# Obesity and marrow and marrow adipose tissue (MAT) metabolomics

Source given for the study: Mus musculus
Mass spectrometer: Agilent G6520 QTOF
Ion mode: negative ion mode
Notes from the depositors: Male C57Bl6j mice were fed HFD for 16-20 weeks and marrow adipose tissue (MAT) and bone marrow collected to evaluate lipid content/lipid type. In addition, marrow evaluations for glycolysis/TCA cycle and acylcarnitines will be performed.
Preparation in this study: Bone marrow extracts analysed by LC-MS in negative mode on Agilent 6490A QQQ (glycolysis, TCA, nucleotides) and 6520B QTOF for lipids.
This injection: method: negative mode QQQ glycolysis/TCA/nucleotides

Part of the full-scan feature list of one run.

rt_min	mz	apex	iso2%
9.84	345.092	5.1e3	-
9.88	339.037	3.5e3	-
9.96	249.031	1.4e4	-
9.96	389.122	1.8e3	-
9.98	274.054	5.2e3	-
10.03	388.135	1.9e3	-
10.09	310.905	2.2e3	-
10.11	288.070	2.3e3	-
10.24	249.031	1.2e4	-
10.29	232.995	2.6e3	-
10.62	489.278	2.0e3	-
11.48	503.276	2.1e3	-
11.60	330.923	2.4e3	-
11.67	268.904	2.1e3	-
11.88	250.984	2.3e3	-
12.53	489.278	2.6e3	-
12.55	257.928	1.8e3	-
12.78	330.923	2.8e3	-
13.03	199.807	2.1e3	-
13.51	249.977	3.4e3	-
13.51	529.293	2.0e3	-
13.89	463.271	1.8e3	-
13.96	195.812	3.1e3	-
14.07	311.910	1.8e3	-
14.14	290.909	2.4e3	-
14.14	330.924	2.2e3	-
14.34	330.922	2.2e3	-
14.37	199.806	2.3e3	-
14.37	529.294	2.2e3	-
14.40	248.975	1.1e5	-
14.40	197.809	4.4e3	-
14.40	330.928	2.7e3	-
14.54	463.272	2.2e3	-
14.62	162.840	4.5e3	-
14.62	253.018	1.8e3	-
14.63	470.259	2.7e3	-
14.70	249.977	3.7e3	-
14.83	256.238	2.2e3	-
14.93	325.022	7.1e3	-
15.07	160.843	4.6e3	-
